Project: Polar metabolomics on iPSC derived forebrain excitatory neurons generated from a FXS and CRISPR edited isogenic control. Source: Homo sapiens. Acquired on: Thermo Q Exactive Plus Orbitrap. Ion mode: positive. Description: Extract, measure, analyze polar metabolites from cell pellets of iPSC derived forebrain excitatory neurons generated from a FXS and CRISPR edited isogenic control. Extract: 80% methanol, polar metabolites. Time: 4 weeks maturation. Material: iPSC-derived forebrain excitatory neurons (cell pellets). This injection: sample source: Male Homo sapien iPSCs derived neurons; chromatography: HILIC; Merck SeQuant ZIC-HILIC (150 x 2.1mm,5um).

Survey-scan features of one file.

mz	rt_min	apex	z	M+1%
150.066	4.30	8.6e4	-	-
153.066	4.30	7.6e4	-	-
198.088	4.30	5.4e4	-	-
252.025	4.30	4.1e4	-	-
202.922	4.30	3.8e4	-	-
159.149	4.30	3.5e4	-	-
169.142	4.30	3.2e4	-	-
298.274	4.30	3.1e4	-	-
148.087	4.32	1.9e5	-	-
169.986	4.32	8.0e4	-	-
144.113	4.32	3.9e4	-	-
212.087	4.32	3.8e4	-	-
103.076	4.32	3.1e4	-	-
128.071	4.35	4.5e5	1	10
215.077	4.35	4.7e4	-	-
196.097	4.35	3.9e4	-	-
130.098	4.37	6.8e4	-	-
194.137	4.37	4.6e4	-	-
85.077	4.39	2.4e5	-	-
204.066	4.39	9.2e4	-	-
252.159	4.39	5.1e4	-	-
208.097	4.39	4.6e4	-	-
171.138	4.39	4.1e4	-	-
180.088	4.39	3.1e4	-	-
405.199	4.42	1.2e5	-	-
244.098	4.42	9.2e4	-	-
200.080	4.42	6.5e4	-	-
176.093	4.42	6.4e4	-	-
343.306	4.42	3.8e4	-	-
147.080	4.42	2.7e4	-	-
163.098	4.44	2.5e5	-	-
180.102	4.44	2.5e5	-	-
134.027	4.44	1.5e5	-	-
139.087	4.44	1.4e5	-	-
138.103	4.44	1.3e5	-	-
223.119	4.44	6.2e4	-	-
165.139	4.44	4.6e4	-	-
225.123	4.44	4.3e4	-	-
185.092	4.44	3.8e4	-	-
105.066	4.44	3.8e4	-	-
206.067	4.44	3.5e4	-	-
196.108	4.44	3.4e4	-	-
154.050	4.44	3.3e4	-	-
163.075	4.44	3.3e4	-	-
220.040	4.47	1.5e5	-	-
144.927	4.47	9.0e4	-	-
222.085	4.47	8.4e4	-	-
257.149	4.47	8.1e4	-	-
200.100	4.47	8.0e4	-	-
182.118	4.47	5.1e4	-	-
226.107	4.47	4.6e4	-	-
154.061	4.49	4.2e4	-	-
175.144	4.49	3.1e4	-	-
141.077	4.51	6.1e4	-	-
197.128	4.51	4.6e4	-	-
112.095	4.51	4.5e4	-	-
154.086	4.54	3.0e5	1	11
305.124	4.54	1.2e5	-	-
156.138	4.54	4.2e4	-	-
70.066	4.56	2.1e5	-	-
182.081	4.56	1.2e5	-	-
220.107	4.56	7.7e4	-	-
141.051	4.56	4.5e4	-	-
182.190	4.56	4.5e4	-	-
102.055	4.56	4.4e4	-	-
169.142	4.56	4.0e4	-	-
246.134	4.56	3.4e4	-	-
179.093	4.59	1.5e5	-	-
157.097	4.59	1.2e5	-	-
264.082	4.59	1.2e5	-	-
100.051	4.59	8.7e4	-	-
183.077	4.59	8.6e4	-	-
143.118	4.59	8.5e4	-	-
142.098	4.59	7.0e4	-	-
104.104	4.59	6.7e4	-	-
181.097	4.59	6.1e4	-	-
393.297	4.59	5.9e4	-	-
176.082	4.59	5.0e4	-	-
184.108	4.59	4.8e4	-	-
156.113	4.59	4.6e4	-	-
135.092	4.59	4.5e4	-	-
192.077	4.59	4.1e4	-	-
221.186	4.59	4.0e4	-	-
125.090	4.59	3.9e4	-	-
111.044	4.59	3.8e4	-	-
238.107	4.59	3.6e4	-	-
134.118	4.61	3.2e5	-	-
109.076	4.61	2.4e5	-	-
145.097	4.61	1.3e5	-	-
164.093	4.61	1.2e5	-	-
161.082	4.61	6.6e4	-	-
120.056	4.61	6.3e4	-	-
111.067	4.61	5.9e4	-	-
221.115	4.61	5.1e4	-	-
164.071	4.61	3.9e4	-	-
202.921	4.61	3.1e4	-	-
212.103	4.64	3.9e5	1	12
99.056	4.64	3.2e5	-	-
137.082	4.64	2.9e5	-	-
184.097	4.64	2.4e5	-	-
277.199	4.64	2.1e5	-	-
128.082	4.64	1.7e5	-	-
179.064	4.64	1.7e5	-	-
160.097	4.64	1.6e5	-	-
150.077	4.64	1.5e5	-	-
150.103	4.64	1.4e5	-	-
90.055	4.64	1.3e5	-	-
170.096	4.64	1.1e5	-	-
117.074	4.64	1.1e5	-	-
238.144	4.64	9.7e4	-	-
212.033	4.64	9.0e4	-	-
99.067	4.64	8.0e4	-	-
103.095	4.64	7.7e4	-	-
169.108	4.64	6.0e4	-	-
258.074	4.64	4.5e4	-	-
192.088	4.64	4.5e4	-	-
421.173	4.64	4.2e4	-	-
143.154	4.66	2.6e5	-	-
203.111	4.66	1.1e5	-	-
112.040	4.66	5.4e4	-	-
201.089	4.66	4.4e4	-	-
141.983	4.66	4.3e4	-	-
153.113	4.66	3.2e4	-	-
245.095	4.68	3.1e5	-	-
118.092	4.68	7.2e4	-	-
227.085	4.68	7.1e4	-	-
72.045	4.68	6.8e4	-	-
220.127	4.68	6.5e4	-	-
113.082	4.68	5.7e4	-	-
186.185	4.68	5.5e4	-	-
132.066	4.68	4.7e4	-	-
236.128	4.68	4.5e4	-	-
124.040	4.68	4.2e4	-	-
338.341	4.68	4.1e4	-	-
124.112	4.68	4.0e4	-	-
89.060	4.68	3.7e4	-	-
240.123	4.68	3.4e4	-	-
210.134	4.71	2.9e5	1	13
125.082	4.71	1.9e5	-	-
126.055	4.71	1.1e5	-	-
118.091	4.71	9.2e4	-	-
104.111	4.71	6.9e4	-	-
102.067	4.71	6.2e4	-	-
218.103	4.71	5.6e4	-	-
145.061	4.71	5.0e4	-	-
89.108	4.71	4.4e4	-	-
335.157	4.71	3.9e4	-	-
194.137	4.71	3.8e4	-	-
140.082	4.73	3.6e5	-	-
126.066	4.73	2.8e5	-	-
152.082	4.73	1.9e5	-	-
189.113	4.73	6.0e4	-	-
191.085	4.73	3.8e4	-	-
206.154	4.73	3.1e4	-	-
98.080	4.76	8.5e4	-	-
144.077	4.76	3.1e4	-	-
101.071	4.78	2.9e5	-	-
149.082	4.78	2.1e5	-	-
136.048	4.78	1.3e5	-	-
118.091	4.78	9.6e4	-	-
137.071	4.78	8.4e4	-	-
146.129	4.78	7.0e4	-	-
258.170	4.80	1.3e5	-	-
267.077	4.80	8.1e4	-	-
118.083	4.80	7.7e4	-	-
205.108	4.80	7.4e4	-	-
187.144	4.80	5.1e4	-	-
118.082	4.83	9.9e4	-	-
250.043	4.83	8.7e4	-	-
91.095	4.83	5.6e4	-	-
125.038	4.83	5.3e4	-	-
212.084	4.85	9.1e4	-	-
236.164	4.85	7.1e4	-	-
194.067	4.85	6.6e4	-	-
195.113	4.85	6.2e4	-	-
343.306	4.85	4.5e4	-	-
175.144	4.85	3.9e4	-	-
146.118	4.88	2.0e5	-	-
146.980	4.88	1.5e5	-	-
232.040	4.88	1.5e5	-	-
115.050	4.88	1.3e5	-	-
196.097	4.88	7.6e4	-	-
135.067	4.88	7.0e4	-	-
246.099	4.88	5.5e4	-	-
230.139	4.88	5.3e4	-	-
96.064	4.88	5.0e4	-	-
194.092	4.88	4.9e4	-	-
165.139	4.88	4.8e4	-	-
128.090	4.88	4.6e4	-	-
86.061	4.90	4.5e5	-	-
111.092	4.90	4.4e5	-	-
117.103	4.90	2.4e5	-	-
241.154	4.90	2.1e5	-	-
127.050	4.90	1.6e5	-	-
762.599	4.90	1.5e5	-	-
216.066	4.90	1.4e5	-	-
141.066	4.90	1.3e5	-	-
164.082	4.90	1.2e5	-	-
195.088	4.90	1.1e5	-	-
237.087	4.90	9.4e4	-	-
